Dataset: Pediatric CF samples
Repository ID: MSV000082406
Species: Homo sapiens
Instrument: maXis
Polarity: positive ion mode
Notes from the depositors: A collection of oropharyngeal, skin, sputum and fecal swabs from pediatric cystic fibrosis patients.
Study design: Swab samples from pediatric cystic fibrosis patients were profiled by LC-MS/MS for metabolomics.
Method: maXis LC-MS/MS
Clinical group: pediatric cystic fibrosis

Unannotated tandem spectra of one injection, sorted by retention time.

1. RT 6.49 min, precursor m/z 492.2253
(105.0289 11.4), (106.0340 3.0), (149.0564 23.3), (150.0578 4.7), (189.1560 2.3), (215.0146 2.3), (257.0913 2.7), (285.0627 4.1), (326.1647 2.9), (334.0937 100.0), (335.0990 10.9), (336.0889 2.3), (337.1017 3.1), (371.0730 4.0), (373.2227 2.7), (389.0890 4.0), (475.1046 12.4), (476.1106 3.1), (477.1126 2.1), (489.3386 28.9), (490.3423 16.1).

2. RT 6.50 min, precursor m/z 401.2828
(105.0318 1.7), (117.0663 1.8), (123.0750 2.5), (143.0836 2.3), (149.0564 6.0), (160.9866 1.8), (167.0996 1.9), (180.0853 1.9), (207.1133 2.0), (211.0943 2.5), (213.1329 3.6), (215.0181 3.0), (217.0271 1.9), (231.0883 1.6), (247.1234 2.5), (249.1541 16.5), (265.1300 9.9), (289.0788 1.7), (329.1353 1.8), (337.2206 1.8), (385.2632 1.6), (401.2855 100.0).

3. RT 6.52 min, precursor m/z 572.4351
(112.0794 3.0), (133.0834 5.6), (149.0576 7.8), (149.0830 5.7), (162.0804 3.0), (165.0883 3.0), (175.0869 3.7), (188.0925 3.8), (209.1458 3.8), (211.1299 5.3), (227.1278 4.6), (229.1076 3.9), (261.1053 58.1), (262.1061 4.3), (265.1345 3.2), (279.1594 3.2), (337.1018 100.0), (338.1035 15.5), (365.1325 18.4), (366.1503 3.7), (389.1003 4.1), (403.2101 3.0).

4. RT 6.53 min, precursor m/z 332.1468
(105.0289 76.8), (106.0315 5.4), (121.0241 29.9), (149.0559 100.0), (150.0588 10.5), (165.0509 15.8).

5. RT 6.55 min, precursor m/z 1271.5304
(117.0799 2.4), (206.1219 2.2), (233.0774 2.4), (337.0755 3.4), (353.0983 3.5), (649.3308 2.4), (650.3323 3.9), (693.3038 2.2), (711.3380 2.3), (770.3777 3.3), (771.3817 2.3), (831.4141 2.5), (852.1344 2.6), (892.0433 2.2), (973.1906 2.3), (1009.4785 2.4), (1190.5571 2.9), (1211.5098 2.6), (1225.9252 2.5), (1267.5981 3.5), (1268.6003 5.8), (1271.5336 100.0).

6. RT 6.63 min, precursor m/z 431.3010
(109.0968 9.8), (112.0228 52.2), (114.0225 4.8), (121.0303 5.4), (149.0079 4.9), (167.0187 10.2), (183.1699 18.3), (203.1096 100.0), (204.1102 6.4), (212.1161 4.8), (223.0459 70.8), (224.0484 8.2), (275.1526 18.7), (294.1942 51.4), (294.6973 12.0), (295.1917 5.5), (331.1746 44.0), (332.1774 4.6), (349.1868 44.8), (350.1945 7.3), (367.2146 4.7), (405.2125 7.5).

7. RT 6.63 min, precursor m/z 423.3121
(177.0581 9.5), (180.9862 29.0), (183.1706 46.9), (195.1202 51.4), (196.1210 20.2), (199.0041 9.5), (203.1067 10.9), (207.0690 100.0), (208.0691 29.3), (209.0648 22.2), (277.1880 9.0), (286.2039 26.0), (286.7055 12.2), (315.2006 98.5), (316.2029 17.5), (317.2035 14.6), (333.2123 64.4), (334.2185 13.5), (335.2113 8.7), (371.2336 11.8), (372.2250 8.9), (389.2389 14.5).

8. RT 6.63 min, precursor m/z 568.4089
(203.1085 17.2), (294.1927 52.9), (294.6944 21.9), (295.1978 4.3), (295.2189 4.6), (297.2013 100.0), (298.2039 6.5), (337.1036 14.0), (338.1065 4.2), (431.3000 2.3).

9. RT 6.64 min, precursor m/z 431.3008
(98.9811 16.2), (105.0318 9.2), (112.0229 47.8), (113.0280 9.2), (121.0285 26.4), (130.9986 25.5), (149.0536 7.8), (167.0208 27.8), (183.1751 16.1), (203.1071 80.9), (223.0459 100.0), (275.1497 36.9), (293.1628 14.4), (294.1929 65.2), (294.6930 12.5), (311.1722 8.6), (331.1762 45.6), (332.1804 9.4), (349.1862 51.7), (350.1871 12.8), (351.1821 8.1), (405.2120 12.8).

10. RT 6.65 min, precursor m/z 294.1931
(95.0460 22.5), (95.0809 38.0), (107.0817 16.3), (109.0233 16.3), (109.0636 14.2), (109.0985 15.1), (112.0246 41.9), (121.0970 12.9), (130.9977 93.9), (149.0097 76.3), (151.1149 11.7), (156.9858 10.9), (167.0181 72.4), (177.1255 13.3), (183.1730 16.7), (201.1845 14.4), (223.0434 63.1), (239.1266 16.5), (249.0227 14.5), (249.0632 16.0), (267.0667 12.7), (275.1497 100.0).

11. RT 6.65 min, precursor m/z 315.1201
(77.0353 4.9), (96.0841 2.1), (97.0236 2.5), (105.0285 92.4), (106.0334 11.9), (107.0809 3.4), (108.0802 2.0), (149.0105 2.9), (149.0563 100.0), (150.0595 19.1), (178.9963 4.1), (190.1165 2.1), (198.0284 2.2), (215.0201 3.5), (230.1911 2.2), (258.1444 3.0), (267.0556 2.5), (275.1453 4.5), (277.1844 2.7), (282.8899 2.2), (285.0627 3.9), (313.2292 4.1).

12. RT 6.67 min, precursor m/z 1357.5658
(104.1071 2.9), (193.1151 2.9), (313.2767 2.6), (337.1021 4.1), (351.1127 3.4), (366.1276 2.6), (428.2801 3.0), (453.2654 2.5), (495.2855 2.7), (704.4058 2.5), (737.4707 3.0), (796.3777 3.0), (963.1540 3.2), (1057.3783 3.2), (1069.6228 2.8), (1080.5669 2.9), (1156.5319 3.0), (1275.0616 3.0), (1352.5911 4.1), (1353.6384 5.9), (1355.6504 4.0), (1357.5675 100.0).

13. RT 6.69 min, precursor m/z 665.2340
(337.1017 72.3), (338.1060 13.0), (345.1745 5.0), (351.1176 100.0), (352.1223 22.3), (353.1251 2.5).

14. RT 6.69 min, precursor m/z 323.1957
(79.0529 2.1), (80.9687 3.4), (98.9773 5.5), (108.9992 42.0), (109.0213 4.0), (128.0572 2.1), (136.9963 100.0), (137.9955 3.2), (145.0912 2.0), (149.0080 2.2), (155.0074 12.0).

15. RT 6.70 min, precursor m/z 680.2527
(177.1100 2.4), (337.1028 42.7), (338.1050 5.9), (351.1178 100.0), (352.1198 23.2), (353.1259 2.3), (365.1331 82.1), (366.1365 20.5).

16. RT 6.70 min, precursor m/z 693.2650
(87.0382 3.0), (133.0829 6.3), (177.1093 6.1), (247.2005 4.7), (297.1932 2.2), (337.1014 6.8), (351.1187 68.9), (352.1198 11.8), (353.1243 3.9), (365.1330 100.0), (365.2246 2.7), (366.1376 28.9), (407.1972 2.2).

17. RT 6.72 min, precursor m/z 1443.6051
(104.1019 8.7), (337.1053 6.9), (381.2266 4.0), (496.3386 14.1), (518.3199 5.9), (519.3176 5.5), (541.1906 3.7), (616.2737 4.7), (641.9616 4.3), (848.2407 4.7), (881.0784 4.5), (881.4318 7.3), (894.0552 3.9), (915.2783 4.4), (1002.4831 3.8), (1123.5509 4.2), (1132.5000 5.0), (1364.5842 5.6), (1403.4617 4.3), (1439.6375 12.7), (1440.6523 11.2), (1443.6018 100.0).

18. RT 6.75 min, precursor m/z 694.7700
(89.0546 16.6), (131.0660 12.0), (133.0817 72.1), (165.0890 12.4), (166.0876 14.7), (175.0930 30.2), (177.1098 67.1), (221.1371 21.0), (232.1308 15.1), (247.2035 24.4), (254.1395 15.5), (291.2311 38.0), (292.2359 13.6), (311.2020 12.8), (337.1016 16.8), (351.1165 60.6), (352.1228 21.5), (365.1340 100.0), (366.1360 12.9), (381.1034 12.7), (415.2476 13.9), (451.2263 19.1).

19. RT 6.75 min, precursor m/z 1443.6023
(104.1034 3.7), (361.1913 3.1), (397.1242 4.8), (524.3188 3.8), (534.2433 3.5), (550.2822 3.7), (615.3326 3.6), (821.3964 3.3), (822.3955 3.9), (822.4383 3.6), (822.9360 3.6), (941.4550 3.3), (1002.4981 3.4), (1071.8357 3.1), (1074.8489 3.1), (1434.6869 3.3), (1439.6383 7.0), (1439.7020 8.9), (1440.6238 4.9), (1440.6758 5.6), (1441.7650 3.6), (1443.6133 100.0).

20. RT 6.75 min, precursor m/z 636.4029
(89.0556 26.3), (121.0603 17.5), (133.0817 100.0), (147.0752 10.9), (165.0876 15.3), (175.0923 13.8), (177.1097 66.2), (188.0999 21.0), (221.1341 26.3), (232.1292 12.1), (247.2009 28.7), (283.1740 13.7), (291.2297 49.1), (292.2308 10.8), (319.2220 24.1), (320.2265 14.0), (335.2573 15.7), (337.1022 21.9), (365.1328 13.8), (407.2015 14.5), (408.2046 10.5), (451.2296 15.9).

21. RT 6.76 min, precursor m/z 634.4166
(87.0386 15.5), (89.0544 15.4), (121.0610 18.8), (131.0636 11.9), (133.0817 100.0), (165.0860 13.4), (166.0856 15.2), (175.0918 14.5), (177.1091 82.0), (209.1146 11.6), (219.1206 16.1), (221.1344 29.1), (239.1451 15.1), (247.2033 40.3), (265.1629 11.5), (273.2155 13.9), (291.2289 64.6), (292.2314 14.9), (337.1054 20.9), (407.2005 22.8), (451.2290 19.2), (495.2530 17.5).

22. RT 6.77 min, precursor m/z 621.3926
(89.0552 27.2), (121.0616 12.8), (131.0666 19.5), (133.0816 100.0), (165.0867 18.8), (175.0923 21.5), (177.1086 98.7), (188.0989 25.5), (209.1132 13.5), (210.1168 12.9), (221.1359 30.3), (232.1250 12.5), (247.2019 40.0), (283.1684 17.2), (291.2293 74.5), (292.2372 12.4), (317.2415 13.3), (337.1012 31.8), (363.1802 12.3), (407.2045 28.2), (451.2272 32.0), (495.2523 18.8).

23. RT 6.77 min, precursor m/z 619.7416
(89.0548 29.1), (121.0606 15.0), (133.0814 100.0), (165.0871 15.2), (166.0883 14.5), (175.0923 27.7), (177.1084 78.8), (188.0996 15.3), (199.1179 9.0), (219.1194 10.5), (221.1339 21.1), (239.1471 9.2), (247.2027 45.6), (273.2192 12.7), (283.1729 16.2), (291.2316 56.6), (292.2316 15.5), (337.1046 35.1), (407.2003 14.3), (451.2278 26.4), (495.2557 13.1), (617.2849 20.2).

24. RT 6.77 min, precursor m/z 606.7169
(87.0387 12.5), (89.0554 36.1), (117.0862 12.9), (121.0602 21.2), (133.0821 100.0), (165.0865 23.0), (166.0886 16.3), (175.0911 20.5), (177.1086 76.7), (209.1128 11.8), (221.1361 37.6), (232.1289 12.8), (247.2020 41.7), (283.1729 19.8), (291.2297 52.1), (292.2311 16.0), (335.2514 12.2), (337.1026 23.5), (365.1316 17.8), (407.2010 24.9), (451.2250 19.4), (495.2522 28.9).

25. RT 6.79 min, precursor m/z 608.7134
(89.0548 27.6), (121.0603 26.1), (133.0818 100.0), (144.0720 13.6), (165.0884 18.5), (166.0872 30.6), (175.0927 17.8), (177.1097 77.1), (178.1110 13.2), (188.0993 27.9), (199.1210 14.0), (210.1147 15.8), (221.1336 25.2), (247.2028 51.3), (265.1629 13.6), (283.1728 20.1), (291.2288 68.8), (292.2337 15.9), (337.1045 18.8), (407.2053 28.5), (451.2288 31.5), (495.2592 31.2).

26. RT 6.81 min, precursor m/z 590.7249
(89.0556 19.1), (121.0602 23.0), (133.0819 87.8), (165.0873 15.1), (166.0873 18.5), (175.0918 16.4), (177.1095 68.8), (188.1002 16.8), (221.1347 25.6), (232.1297 11.3), (247.2023 32.2), (273.2195 11.6), (283.1722 20.2), (291.2305 39.7), (292.2306 11.4), (307.0915 100.0), (308.0938 19.7), (335.2571 11.5), (407.2038 13.8), (451.2307 20.7), (495.2534 12.7), (588.4094 11.3).

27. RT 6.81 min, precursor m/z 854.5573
(89.0549 9.1), (131.0669 5.5), (133.0812 31.9), (166.0865 3.8), (175.0934 5.6), (177.1090 29.9), (219.1206 4.6), (221.1350 8.1), (254.1369 3.8), (265.1662 6.1), (273.2183 5.6), (291.2279 20.5), (309.1911 5.0), (317.2457 3.9), (330.7367 5.1), (333.2126 4.2), (335.2579 7.6), (352.7484 8.0), (846.0448 13.7), (846.5414 8.8), (847.0467 6.7), (854.5583 100.0).

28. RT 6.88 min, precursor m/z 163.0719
(77.0332 40.3), (95.0464 7.2), (96.0449 3.2), (105.0292 100.0), (106.0293 11.9), (124.0821 3.2).

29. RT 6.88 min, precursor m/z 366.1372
(89.0536 13.4), (105.0328 30.6), (127.0528 10.2), (148.1108 9.4), (151.0151 13.6), (154.9384 13.0), (163.0594 12.6), (165.0808 11.4), (188.0209 9.4), (191.0498 9.8), (197.0116 10.6), (202.0169 10.9), (203.0547 12.4), (203.0678 15.2), (208.9552 12.4), (209.1530 11.2), (237.1807 13.4), (280.1316 10.9), (295.1808 11.0), (300.1899 9.3), (323.1859 10.2), (366.1384 100.0).

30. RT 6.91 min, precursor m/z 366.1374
(99.0748 26.3), (105.0329 16.7), (105.0592 28.9), (131.0780 15.4), (133.1014 35.2), (143.0783 20.3), (151.1092 21.6), (154.9277 27.3), (166.0754 18.5), (172.1089 21.1), (175.0298 20.0), (179.0861 19.5), (195.0870 16.9), (233.1452 18.0), (239.0725 17.2), (240.0769 22.1), (244.1613 23.4), (285.1884 17.4), (306.2030 23.4), (344.1655 16.9), (349.2159 17.2), (366.1371 100.0).

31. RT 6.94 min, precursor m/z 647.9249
(89.0547 19.3), (121.0603 11.5), (133.0822 74.7), (134.0854 7.7), (147.0766 6.8), (165.0872 12.4), (175.0932 16.8), (177.1089 59.6), (178.1133 8.0), (209.1145 7.9), (221.1355 19.1), (247.2021 35.6), (248.2058 7.6), (273.2185 7.7), (283.1732 9.5), (291.2288 55.8), (292.2326 7.7), (335.2570 7.0), (337.1027 100.0), (338.1096 7.2), (353.2139 8.8), (365.1357 15.3).

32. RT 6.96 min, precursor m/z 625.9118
(89.0552 21.2), (121.0620 13.8), (131.0672 11.4), (133.0818 100.0), (147.0762 12.8), (165.0855 43.2), (175.0937 10.2), (177.1078 61.2), (191.1041 10.4), (209.1163 10.2), (219.1214 10.9), (221.1348 26.0), (247.2030 32.7), (265.1628 15.2), (273.2196 9.8), (283.1753 13.1), (291.2295 65.9), (292.2321 17.2), (335.2554 12.5), (427.3545 13.2), (428.3583 8.8), (592.3459 10.5).

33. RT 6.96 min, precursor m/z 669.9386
(87.0395 10.3), (89.0552 44.4), (117.0860 10.4), (121.0598 30.9), (131.0664 11.8), (133.0819 100.0), (163.0711 18.8), (165.0875 19.1), (175.0908 25.2), (177.1097 77.0), (210.1159 12.2), (219.1181 11.1), (221.1369 24.5), (247.2033 32.0), (255.1571 12.8), (267.1757 11.5), (283.1754 10.0), (291.2293 70.8), (292.2318 15.6), (335.2583 20.2), (636.3699 18.5), (636.8786 12.1).

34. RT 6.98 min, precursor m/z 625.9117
(87.0412 11.8), (89.0551 23.2), (121.0603 9.6), (131.0675 15.9), (133.0819 100.0), (147.0765 13.0), (165.0874 54.0), (175.0930 24.2), (177.1092 63.3), (209.1138 17.1), (221.1388 18.2), (247.2004 38.8), (248.2068 8.5), (265.1594 7.6), (291.2283 39.9), (292.2283 8.7), (335.2552 9.4), (353.2145 6.9), (407.1974 8.2), (427.3544 9.8), (451.2245 9.1), (592.3470 20.5).

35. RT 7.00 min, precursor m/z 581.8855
(87.0405 12.8), (89.0543 28.0), (121.0600 35.9), (131.0661 15.9), (133.0820 100.0), (147.0765 23.1), (165.0877 29.6), (175.0956 17.7), (177.1087 59.5), (191.1028 10.2), (209.1145 11.8), (221.1392 26.7), (247.2032 53.4), (273.2204 10.2), (283.1715 11.0), (291.2304 44.4), (292.2341 10.7), (365.1359 9.5), (407.2027 15.5), (451.2297 12.7), (495.2492 10.6), (548.3230 13.7).

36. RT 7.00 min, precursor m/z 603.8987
(87.0399 5.4), (89.0550 5.3), (121.0611 10.0), (131.0661 6.5), (133.0823 32.0), (134.0853 4.9), (155.0974 4.7), (165.0869 8.7), (175.0928 5.6), (177.1071 23.8), (221.1405 6.2), (247.2004 14.3), (261.1075 27.2), (262.1108 4.9), (291.2297 18.5), (341.3015 16.8), (342.3040 4.8), (365.1329 100.0), (366.1352 21.2), (451.2257 6.0), (570.3373 11.5), (581.3229 5.8).

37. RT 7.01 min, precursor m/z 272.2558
(77.0322 5.4), (83.0804 3.4), (88.0699 11.4), (93.0629 3.1), (95.0444 2.3), (97.0950 2.1), (100.0671 2.5), (102.0847 9.3), (103.0937 3.7), (104.9963 2.3), (105.0652 3.4), (109.0979 6.9), (116.1018 4.4), (144.1352 3.7), (145.1305 2.2), (148.0824 2.5), (193.0293 2.2), (200.1976 100.0), (201.2045 19.6), (202.2058 3.4), (208.9713 2.6), (215.0969 2.8).

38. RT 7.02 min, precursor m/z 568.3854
(87.0406 9.6), (121.0608 12.4), (131.0659 13.0), (133.0818 63.8), (147.0779 15.6), (149.0556 100.0), (149.0928 11.6), (165.0871 27.6), (166.0894 10.9), (175.0950 9.9), (177.1082 55.6), (193.0828 41.8), (209.1142 17.3), (221.1347 17.5), (247.2022 41.1), (248.2050 8.8), (283.1693 14.9), (291.2288 61.5), (309.1909 8.9), (317.2436 9.1), (341.0969 10.0), (407.2049 9.8).

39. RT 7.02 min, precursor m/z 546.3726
(89.0555 30.2), (121.0609 25.2), (131.0659 12.1), (133.0819 100.0), (134.0848 9.9), (147.0768 16.4), (149.0562 28.0), (163.0716 74.0), (165.0880 19.6), (175.0930 10.6), (177.1093 61.9), (209.1150 15.2), (221.1357 18.9), (247.2029 59.8), (283.1770 9.8), (291.2289 67.4), (292.2321 15.2), (351.1375 22.9), (362.1237 13.2), (407.2054 11.0), (451.2307 16.6), (495.2534 13.0).

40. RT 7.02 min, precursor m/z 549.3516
(89.0542 16.3), (105.0284 17.8), (121.0604 28.1), (133.0816 67.4), (147.0760 13.4), (149.0557 100.0), (163.0720 72.5), (165.0877 18.2), (166.0868 18.1), (177.1079 49.2), (193.0820 26.7), (221.1352 22.1), (247.2023 44.0), (248.2052 13.5), (283.1694 12.5), (291.2315 45.0), (292.2343 14.7), (351.1424 29.2), (362.1251 31.4), (407.2029 12.4), (451.2279 17.0), (495.2527 12.4).

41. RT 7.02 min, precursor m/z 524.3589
(105.0298 24.6), (121.0609 21.1), (133.0816 78.5), (147.0744 12.6), (163.0721 58.0), (165.0870 25.9), (175.0918 15.4), (177.1086 57.5), (219.1228 12.3), (247.2003 32.5), (283.1703 14.0), (291.2322 42.8), (292.2348 10.0), (293.1129 10.6), (335.2528 12.7), (341.3029 16.4), (354.1354 96.5), (355.1378 29.2), (407.2047 17.2), (487.1576 100.0), (488.1572 38.1), (489.1677 10.4).

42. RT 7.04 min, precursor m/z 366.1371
(105.0301 59.2), (106.0307 3.7), (107.0320 3.8), (108.0346 5.5), (109.0265 3.0), (129.0645 6.1), (133.0943 4.8), (146.0983 3.1), (158.9695 4.2), (163.0696 17.5), (164.0697 2.8), (168.0815 3.7), (185.0255 3.4), (195.0728 3.1), (197.0106 8.0), (211.9887 2.6), (215.0196 15.0), (219.0103 8.8), (243.0963 23.4), (244.1030 3.0), (312.9891 2.5), (366.1365 100.0).

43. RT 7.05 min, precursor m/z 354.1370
(105.0289 100.0), (106.0329 12.4), (163.0715 49.7), (164.0744 7.3), (165.0778 2.6), (181.0308 3.3), (199.0416 13.2), (200.0422 3.4), (201.0400 2.9), (221.0662 2.7), (239.0721 6.2), (285.0562 2.8), (286.0550 2.0), (303.0670 9.2), (325.0848 4.4), (327.0815 2.6), (343.1015 5.6), (344.0974 2.7), (345.0989 3.4).

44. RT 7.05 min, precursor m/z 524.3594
(105.0292 29.1), (121.0603 4.1), (133.0815 5.2), (163.0715 78.0), (164.0752 6.9), (165.0896 3.1), (177.1081 4.0), (247.2030 5.3), (291.2286 4.0), (293.1194 12.1), (294.1197 2.2), (343.1027 3.8), (354.1366 78.4), (355.1384 23.9), (365.1215 3.8), (383.1300 7.1), (384.1343 2.7), (487.1583 100.0), (488.1615 44.4), (489.1602 25.2), (490.1643 4.3), (505.1722 2.2).

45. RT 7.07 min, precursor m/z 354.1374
(105.0293 100.0), (105.0945 3.0), (106.0319 13.0), (145.0606 6.1), (163.0203 2.9), (163.0717 64.4), (164.0747 4.9), (181.0309 5.9), (199.0418 18.2), (200.0452 8.4), (201.0453 3.7), (239.0721 8.4), (240.0754 2.1), (279.1039 2.1), (281.0990 4.7), (283.1008 2.5), (285.0630 2.8), (303.0680 14.9), (304.0721 3.7), (325.0832 6.2), (343.1024 11.2), (345.0941 2.5).

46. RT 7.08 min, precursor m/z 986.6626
(89.0561 10.1), (133.0816 49.8), (163.0716 44.5), (164.0711 8.6), (165.0871 10.2), (175.0914 12.5), (177.1095 33.6), (219.1216 21.6), (291.2316 29.9), (309.1894 9.0), (317.2428 9.4), (335.2534 13.1), (343.1549 8.8), (365.1335 17.3), (445.3695 14.8), (461.3683 10.6), (463.3796 9.0), (647.4199 15.2), (691.3129 20.3), (969.6407 27.5), (970.6428 16.4), (986.6664 100.0).

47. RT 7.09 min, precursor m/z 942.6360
(87.0400 10.7), (89.0548 15.0), (131.0669 18.3), (133.0823 44.5), (165.0897 17.5), (175.0948 12.9), (177.1084 39.0), (178.1136 12.6), (209.1134 7.8), (211.1277 8.0), (221.1349 16.5), (245.1897 7.8), (247.2034 23.6), (273.2201 8.7), (279.1597 8.2), (291.2288 57.5), (335.2543 10.2), (365.1351 11.4), (599.0122 10.8), (925.6170 14.8), (926.6162 7.7), (942.6371 100.0).

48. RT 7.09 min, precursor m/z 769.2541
(105.0295 3.6), (133.0835 4.9), (163.0719 8.9), (164.0746 3.0), (177.1108 3.1), (178.1125 2.2), (184.0746 3.2), (191.1052 2.1), (291.2317 2.5), (305.2471 2.8), (323.0782 4.7), (365.1324 17.5), (366.1367 5.2), (399.1178 7.5), (400.1147 3.9), (427.1055 100.0), (428.1075 32.5), (429.1092 2.2), (429.2101 2.4), (445.1159 52.5), (446.1222 6.5), (767.5078 5.6).

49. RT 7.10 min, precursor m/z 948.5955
(131.0822 4.8), (163.0702 6.3), (177.1105 6.5), (233.1721 4.5), (365.1298 11.6), (366.1368 3.6), (480.2972 5.1), (602.7209 3.8), (605.2865 4.3), (607.4160 6.7), (609.3140 4.0), (645.2861 4.7), (651.3231 14.4), (679.3533 4.8), (690.8671 3.7), (735.3166 3.9), (780.5446 3.6), (891.8766 3.7), (944.6298 12.2), (946.5103 4.8), (946.6564 4.1), (948.5994 100.0).

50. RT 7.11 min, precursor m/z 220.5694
(77.0334 8.5), (79.9880 4.6), (105.0288 51.9), (106.0321 15.0), (116.9977 4.2), (160.9856 20.9), (161.0667 4.0), (161.9908 3.1), (163.0688 2.7), (164.0628 2.9), (165.9903 3.8), (178.9987 18.7), (184.0023 6.8), (197.0100 50.5), (198.0135 6.5), (199.0420 6.9), (202.0176 4.2), (204.0864 4.0), (214.0516 3.7), (215.0191 100.0), (216.0265 5.9), (219.0099 2.8).

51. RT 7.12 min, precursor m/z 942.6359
(89.0603 16.1), (114.0581 8.4), (121.0591 14.9), (131.0668 21.2), (133.0816 47.7), (173.0947 8.5), (177.1068 46.6), (248.2000 8.5), (265.1627 10.6), (291.2280 43.9), (292.2294 12.9), (334.2433 8.7), (341.3065 15.1), (365.1342 41.5), (372.2241 8.4), (441.3407 8.4), (451.2748 10.5), (615.2667 10.9), (615.7653 9.7), (925.6000 15.2), (927.6006 15.9), (942.6400 100.0).

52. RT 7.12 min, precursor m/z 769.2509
(105.0286 3.0), (133.0821 4.4), (163.0715 9.0), (177.1094 4.3), (247.2043 2.4), (291.2293 3.4), (323.0753 3.4), (365.1319 11.1), (366.1377 5.7), (381.0964 3.1), (399.1114 15.5), (427.1052 100.0), (427.1620 2.4), (427.2079 2.4), (428.1079 19.5), (429.1122 6.2), (445.1150 57.5), (446.1245 11.5), (749.4987 2.4), (765.5009 2.3), (766.5199 2.3), (767.5200 3.4).

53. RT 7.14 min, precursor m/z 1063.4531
(365.1333 3.0), (721.3086 100.0), (722.1833 2.6), (722.3055 41.8), (722.6011 2.6), (723.3071 19.7), (725.3214 3.7), (739.3142 30.2), (740.3215 16.9), (741.3154 5.4), (1059.6997 4.8), (1060.7062 5.3), (1061.7063 3.1).

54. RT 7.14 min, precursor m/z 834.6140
(89.0552 17.0), (101.0553 36.0), (113.1263 24.0), (117.0886 19.7), (133.0819 100.0), (159.0987 14.5), (163.0704 23.3), (175.0882 27.0), (175.1270 14.2), (177.1077 50.8), (178.1145 20.2), (221.1347 18.6), (271.2559 18.4), (309.1920 26.4), (365.1353 53.5), (495.3261 13.8), (817.5837 32.5), (818.5887 16.3), (831.4950 35.4), (832.4905 15.3), (832.5833 18.8), (834.6179 59.0).

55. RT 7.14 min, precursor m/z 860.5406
(87.0407 6.0), (133.0851 6.7), (163.0731 11.8), (255.1536 5.5), (264.1471 3.7), (300.3024 3.8), (309.1921 4.3), (314.2076 3.5), (365.1310 5.6), (376.2482 4.0), (389.7592 3.5), (417.2203 3.8), (418.0821 4.1), (453.2338 5.1), (512.3578 4.6), (515.3235 7.1), (515.3704 5.0), (516.3045 4.4), (517.3848 9.2), (583.7614 3.8), (858.5389 3.7), (860.5406 100.0).

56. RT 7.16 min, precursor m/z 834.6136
(89.0543 24.3), (101.0566 12.4), (113.1273 7.8), (131.0659 12.1), (133.0810 96.7), (134.0866 8.3), (175.0929 8.2), (177.1088 78.1), (221.1360 37.2), (223.1502 8.1), (265.1623 11.4), (271.2629 9.4), (309.1845 7.8), (315.2908 11.2), (353.2147 8.1), (365.1302 24.6), (366.1346 8.0), (817.5820 28.8), (818.5826 12.5), (831.4985 19.6), (832.4861 14.9), (834.6069 100.0).

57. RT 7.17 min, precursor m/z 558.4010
(89.0551 23.5), (133.0826 100.0), (149.0548 12.6), (151.1422 16.1), (163.0742 12.3), (177.1089 80.8), (221.1324 24.3), (261.1067 15.9), (265.1600 12.6), (279.2386 13.9), (283.1712 13.9), (291.2231 12.2), (293.2478 28.4), (307.2637 20.7), (321.2744 26.8), (365.1360 13.3), (417.3849 14.2), (419.3940 21.9), (449.3601 33.0), (463.3749 25.0), (543.4827 47.1), (556.4362 29.1).

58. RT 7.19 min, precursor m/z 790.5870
(89.0545 20.2), (111.1130 12.8), (117.0876 10.0), (131.0657 11.1), (133.0819 100.0), (175.0926 14.9), (177.1090 57.0), (184.0714 30.6), (221.1369 28.0), (222.1378 8.9), (265.1604 9.3), (267.1758 9.9), (315.2902 13.1), (365.1318 15.6), (366.1383 9.1), (445.2282 51.8), (446.2335 13.1), (773.5630 26.0), (774.5761 15.1), (787.4478 15.1), (788.4659 15.4), (790.5829 90.7).

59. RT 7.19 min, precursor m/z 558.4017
(89.0547 24.4), (133.0818 100.0), (149.0581 20.2), (177.1095 55.2), (279.2250 23.5), (293.2431 21.8), (307.2608 51.6), (321.2762 18.3), (371.2280 19.1), (405.3692 33.6), (419.3881 51.0), (431.3466 18.2), (433.4018 37.1), (435.3453 25.3), (449.3626 32.4), (463.3718 28.4), (525.4731 27.8), (539.4113 40.4), (540.4088 20.8), (543.4732 63.0), (544.4826 17.5), (556.4400 17.1).

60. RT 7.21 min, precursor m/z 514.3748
(89.0528 15.2), (117.0874 9.7), (133.0819 100.0), (134.0849 16.0), (144.0657 8.5), (155.0955 8.4), (163.0688 19.9), (177.1056 54.9), (179.1255 9.3), (221.1358 45.7), (227.2414 8.2), (265.1568 14.8), (271.2671 8.5), (283.1725 30.9), (301.0999 8.2), (327.1966 10.3), (333.1897 8.5), (362.1249 43.4), (399.1099 11.9), (414.7540 9.3), (503.1327 15.9), (504.1299 15.4).

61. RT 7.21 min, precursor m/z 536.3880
(89.0553 21.3), (106.0437 8.1), (117.0891 5.8), (133.0822 100.0), (144.0731 20.5), (161.1143 13.5), (163.0701 9.5), (163.1058 6.1), (177.1078 51.5), (199.1189 5.7), (221.1364 14.7), (239.1457 8.2), (265.1636 12.0), (283.1748 6.7), (301.1091 7.3), (327.2036 9.1), (333.1865 8.8), (362.1233 11.7), (365.1311 5.7), (375.1922 7.2), (503.1413 10.4), (525.2996 10.1).

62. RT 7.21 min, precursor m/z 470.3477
(89.0553 38.0), (90.0601 15.4), (133.0827 100.0), (149.0571 10.6), (177.1092 49.9), (195.1238 10.5), (219.1218 9.5), (221.1339 17.2), (239.1456 11.4), (242.0748 10.3), (249.0681 8.4), (252.1670 8.9), (261.1059 12.1), (283.1724 49.8), (320.1985 8.9), (353.2125 8.8), (377.2112 13.5), (411.1213 12.1), (419.3246 10.3), (433.1868 10.0), (435.0519 8.9), (452.3533 9.1).

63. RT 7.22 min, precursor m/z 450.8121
(85.0995 19.3), (87.0379 27.5), (105.0263 16.6), (133.0822 75.0), (141.0501 37.5), (149.0610 17.1), (159.0762 16.4), (169.0461 73.8), (177.1086 71.2), (217.1109 26.0), (221.1312 24.1), (239.0663 35.4), (239.1037 33.7), (241.2133 100.0), (265.1624 24.4), (283.0951 38.9), (337.2006 25.5), (338.1779 20.9), (409.1729 24.0), (417.2588 19.8), (433.1925 80.0), (434.1983 17.1).
